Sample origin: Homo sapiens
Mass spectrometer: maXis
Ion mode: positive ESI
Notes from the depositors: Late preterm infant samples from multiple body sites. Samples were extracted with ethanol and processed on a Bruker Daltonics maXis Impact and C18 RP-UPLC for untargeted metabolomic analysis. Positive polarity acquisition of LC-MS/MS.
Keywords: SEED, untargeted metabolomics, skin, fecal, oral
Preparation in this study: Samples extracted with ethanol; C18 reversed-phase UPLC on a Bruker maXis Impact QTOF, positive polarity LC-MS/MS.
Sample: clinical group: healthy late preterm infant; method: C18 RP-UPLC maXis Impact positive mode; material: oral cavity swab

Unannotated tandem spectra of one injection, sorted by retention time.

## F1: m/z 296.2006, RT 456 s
strong (>30%): 161.0690 163.0320 207.0594 251.0863 277.1036 296.2006
medium (5-30%): 119.0048 126.0470 139.0547 145.0200 148.0644 181.0418 183.0825 189.0485 205.0976 208.0605 215.0272 225.0699 233.0758 252.0926 274.1869
weak (<5%): 93.0725 95.0866 100.9907 105.0372 137.0161 204.0872 275.1899

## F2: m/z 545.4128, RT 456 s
strong (>30%): 545.4150
weak (<5%): 318.2135 487.3733 503.3392 543.3494 543.4006

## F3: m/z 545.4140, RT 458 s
strong (>30%): 545.4149
weak (<5%): 89.0617 227.1356 487.3761 503.3351 543.3994

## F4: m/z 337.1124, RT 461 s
strong (>30%): 337.1123
medium (5-30%): 251.0837 277.1058 321.1281
weak (<5%): 81.0726 233.0748

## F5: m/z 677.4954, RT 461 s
strong (>30%): 677.4955
medium (5-30%): 337.1136 365.1439
weak (<5%): 338.1163 355.3008 366.1479 674.4913 675.4723

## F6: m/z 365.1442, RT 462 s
strong (>30%): 365.1461
medium (5-30%): 362.7404

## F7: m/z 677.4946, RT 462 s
strong (>30%): 677.4954
medium (5-30%): 337.1120 365.1449
weak (<5%): 338.1147 366.1480 675.4618

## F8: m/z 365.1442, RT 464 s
strong (>30%): 365.1451
weak (<5%): 105.0342

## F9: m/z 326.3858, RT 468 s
strong (>30%): 326.3856
medium (5-30%): 186.2261
weak (<5%): 184.2099 187.2290

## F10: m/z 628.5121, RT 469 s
strong (>30%): 89.0619 133.0891 177.1168 611.4875
medium (5-30%): 85.1039 127.1520 134.0927 141.1676 149.0645 178.1187 197.2303 221.1439 261.1124 265.1723 285.2864 286.2888 311.2609 317.1793 327.2087 329.3133 337.1137 409.1351 415.2629 507.2107 612.4885 625.0543 625.4453 628.5125

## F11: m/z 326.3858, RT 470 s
strong (>30%): 326.3856
medium (5-30%): 186.2261
weak (<5%): 184.2097 187.2289

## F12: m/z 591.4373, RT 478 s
strong (>30%): 411.3703 412.3735 589.4396
weak (<5%): 413.3777 429.3808 591.4429

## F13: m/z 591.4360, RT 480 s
strong (>30%): 411.3704 412.3738
medium (5-30%): 589.4396
weak (<5%): 413.3755 429.3817

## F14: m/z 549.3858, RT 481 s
strong (>30%): 549.3860
medium (5-30%): 337.1109 546.4160 547.3724
weak (<5%): 95.0879 123.0816 142.0625 200.1075 201.1167 230.1168 233.0832 243.1227 338.1155 381.1932 421.2287 545.4084 546.4977 547.3126 547.4135

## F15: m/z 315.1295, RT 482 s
strong (>30%): 105.0360 149.0630
medium (5-30%): 150.0661

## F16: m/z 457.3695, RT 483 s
strong (>30%): 421.3555 455.3611
medium (5-30%): 187.1537 215.1480 422.3585 437.3498 439.3670
weak (<5%): 109.1036 121.1036 133.1026 149.1350 161.1357 173.1372 175.1500 193.1635 403.3428 419.3391 438.3523 440.3736

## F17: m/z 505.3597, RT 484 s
strong (>30%): 505.3600
medium (5-30%): 502.3901 503.3896
weak (<5%): 111.0455 127.0419 186.0956 337.1711 501.3842

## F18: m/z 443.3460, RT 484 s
strong (>30%): 443.3436
medium (5-30%): 381.3225 441.3276
weak (<5%): 105.0743 121.1054 123.1181 133.1048 135.1197 137.1358 149.1351 159.1198 173.1354 175.1171 175.1519 179.0712 189.1700 191.1822 203.1515 209.1915 269.1922 315.1002 315.2415 389.1736 410.3646 422.3672 425.3481 427.3339 427.3692

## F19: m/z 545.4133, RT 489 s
strong (>30%): 545.4117
medium (5-30%): 337.1115
weak (<5%): 191.1829 359.2131 501.3584 527.3854 543.4027

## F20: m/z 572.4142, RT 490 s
strong (>30%): 117.0943 261.1147 337.1089 569.4126
medium (5-30%): 175.1385 177.1161 233.1776 255.1581 313.2041 331.2142 338.1113 365.1418 389.2603 390.2646 447.2972 505.3411 563.3823 570.4105

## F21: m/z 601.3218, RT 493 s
strong (>30%): 315.1025 601.3209
medium (5-30%): 179.0713 259.0388 316.1062 471.1837 499.2513 527.2473 545.2576
weak (<5%): 159.0216 177.0326 197.0816 215.0479 241.0288 260.0438 371.1307 415.1218 427.1908 443.1889 445.2018 472.1895 500.2516 501.2672 528.2495 546.2607 599.4225

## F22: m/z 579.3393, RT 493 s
strong (>30%): 180.9927 235.0043 262.9999
medium (5-30%): 152.9975 162.9818 199.0043 216.9931 219.0091 237.0573 244.9890 264.0038 319.0630 393.1370 449.2009
weak (<5%): 236.0072 275.0734 281.0119 291.0678 293.1201 375.1260

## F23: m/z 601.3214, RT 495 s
strong (>30%): 315.1027 601.3214
medium (5-30%): 179.0718 259.0390 471.1840 499.2520 527.2475 545.2582
weak (<5%): 177.0321 197.0818 241.0282 260.0428 316.1053 371.1284 397.1103 427.1915 443.1885 445.2043 472.1868 489.1935 500.2555 501.2668 528.2507 546.2615

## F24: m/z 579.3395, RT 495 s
strong (>30%): 180.9933 235.0046 263.0003
medium (5-30%): 152.9977 162.9827 199.0041 216.9939 219.0090 237.0572 244.9892 264.0034 319.0641 375.1271 393.1375 449.2018
weak (<5%): 191.0134 281.0105 291.0687 293.1212

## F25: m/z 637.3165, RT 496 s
strong (>30%): 525.1890 581.2529 582.2562 637.3165
medium (5-30%): 147.1199 337.0300 393.0932 526.1945 583.2595
weak (<5%): 239.0498 394.0966 469.1258

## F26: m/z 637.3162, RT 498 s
strong (>30%): 393.0930 525.1889 581.2524 582.2554 637.3157
medium (5-30%): 147.1192 337.0299 394.0962 469.1249 526.1919 583.2557
weak (<5%): 239.0514 338.0335

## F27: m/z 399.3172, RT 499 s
strong (>30%): 399.3152
medium (5-30%): 147.1206 161.1364 311.3015 397.2971
weak (<5%): 117.9599 149.0606

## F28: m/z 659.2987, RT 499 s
strong (>30%): 659.2986
medium (5-30%): 657.4657
weak (<5%): 89.0616 133.0865 177.1137 337.1106 639.3259 656.4443

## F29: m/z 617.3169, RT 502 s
strong (>30%): 540.0145 617.3184
medium (5-30%): 179.0718 259.0396 269.1399 275.0340 315.1021 317.1783 331.9587 333.1171 389.1737 393.9756 413.9843 415.9778 455.9938 475.9995 477.9948 543.2456 558.0258 561.2521 613.9355 614.4422 615.4459
weak (<5%): 291.9423 329.9634 331.0978 351.9685 457.9941

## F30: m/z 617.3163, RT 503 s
strong (>30%): 477.9957 540.0159 617.3150
medium (5-30%): 179.0713 259.0395 269.1404 275.0327 315.1011 317.1778 318.1815 331.0963 331.9602 333.1116 389.1772 393.9761 413.9851 415.9801 455.9896 476.0034 541.0140 543.2404 558.0244 561.2474 613.9335 614.4419 615.4374
weak (<5%): 289.9489 316.1086

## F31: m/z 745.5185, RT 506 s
strong (>30%): 745.5186
weak (<5%): 89.0621 184.0766 309.2828 310.2883 311.2929 337.1139 742.4642 742.5123 742.5630 743.4767 743.5198

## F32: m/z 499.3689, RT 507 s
strong (>30%): 499.3662
medium (5-30%): 497.3309 497.3839
weak (<5%): 441.2222 497.8434

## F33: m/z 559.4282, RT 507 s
strong (>30%): 559.4277
medium (5-30%): 261.1516
weak (<5%): 133.0900 233.1196 520.3185 557.3575 557.4330

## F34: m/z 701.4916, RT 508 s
strong (>30%): 701.4921
weak (<5%): 117.0940 149.0651 184.0792 309.2884 310.2867 311.2870 337.1094 365.1398 401.2297 403.2553 659.2987 698.5077 699.4659

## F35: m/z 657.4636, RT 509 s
strong (>30%): 657.4648
weak (<5%): 261.1515 309.2849 310.2888 311.2889 338.1085 339.1171 375.2070 654.4169 655.4517

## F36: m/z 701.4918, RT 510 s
strong (>30%): 701.4943
medium (5-30%): 365.1404
weak (<5%): 117.0940 133.0876 149.0613 157.1239 310.2834 337.1177 363.1669 659.2947 659.3383 698.4771 699.4974

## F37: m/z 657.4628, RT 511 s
strong (>30%): 657.4647
medium (5-30%): 655.4626
weak (<5%): 133.0876 135.1227 177.1136 337.1071 338.1128 339.1183 654.4139 654.4453

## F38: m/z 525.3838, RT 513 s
strong (>30%): 525.3844
medium (5-30%): 211.0994 523.3662
weak (<5%): 123.1201 135.1204 201.1692 313.2780 522.6052 523.2915 523.6160

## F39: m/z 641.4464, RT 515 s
strong (>30%): 641.4459
medium (5-30%): 325.2051 337.1093
weak (<5%): 117.0936 133.0880 175.1357 215.1502 233.1778 261.1149 297.2840 305.1625 313.2082 338.1089 371.2462 389.2564 447.3015 487.3351 638.4274 638.4982 639.4277 639.4957

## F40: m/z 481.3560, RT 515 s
strong (>30%): 481.3580
medium (5-30%): 125.0971 189.1156 479.3396
weak (<5%): 81.0711 478.3482

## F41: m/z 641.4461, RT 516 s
strong (>30%): 641.4452
medium (5-30%): 325.2027
weak (<5%): 117.0930 133.0877 157.1064 175.1358 227.1340 233.1735 297.2840 305.1620 326.2056 337.1095 338.1167 371.2434 389.2528 447.2984 448.2999 505.3426 563.3849 621.4193 638.4124 639.3882 639.4549

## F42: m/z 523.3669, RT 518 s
strong (>30%): 523.3688
medium (5-30%): 521.3527
weak (<5%): 209.0814 339.2905

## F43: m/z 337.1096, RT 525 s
strong (>30%): 337.1091
medium (5-30%): 335.1894

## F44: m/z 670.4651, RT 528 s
strong (>30%): 670.4659
weak (<5%): 117.0926 157.1043 175.1351 186.1253 233.1783 313.2056 331.2160 337.1089 365.1390 389.2565 447.2972 505.3456 506.3475 561.3694 563.3810 621.4200 667.4512 667.5189 667.9476 668.5195

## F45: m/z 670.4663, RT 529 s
strong (>30%): 670.4673
weak (<5%): 115.0777 117.0928 157.1059 175.1349 186.1276 215.1465 233.1776 311.2991 313.2084 314.2055 319.1425 331.2110 365.1409 389.2550 390.2610 407.2125 447.2997 448.3002 505.3456 563.3802 617.3159 621.4247 667.3917 667.4653 667.5168 668.4348 668.5202

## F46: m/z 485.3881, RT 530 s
strong (>30%): 485.3876
weak (<5%): 167.1047 483.3555

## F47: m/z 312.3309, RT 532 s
strong (>30%): 149.0618 312.3313
medium (5-30%): 88.0779 105.0350
weak (<5%): 150.0651 310.3064

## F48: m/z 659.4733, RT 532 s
strong (>30%): 115.0770 657.4956
medium (5-30%): 99.0816 117.0927 133.0869 136.0634 157.1211 175.1367 184.0785 233.1777 305.0664 305.1591 313.2007 331.2142 337.1123 365.1399 371.2465 387.2409 389.2580 445.2751 447.3002 503.3182 505.3359 506.3529 563.3805 621.4205 622.4463 656.4869

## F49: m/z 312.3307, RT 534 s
strong (>30%): 149.0620 312.3302
medium (5-30%): 88.0783 105.0350 135.0851 139.9905
weak (<5%): 106.0382 107.0899 116.9740 118.9654 150.0650 310.3172

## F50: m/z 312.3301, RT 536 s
strong (>30%): 105.0346 149.0615 312.3308
medium (5-30%): 116.9734 135.0830
weak (<5%): 139.9922 270.2815 310.3206

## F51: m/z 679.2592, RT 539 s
strong (>30%): 337.1090 365.1407
medium (5-30%): 338.1108 366.1433
weak (<5%): 367.1469
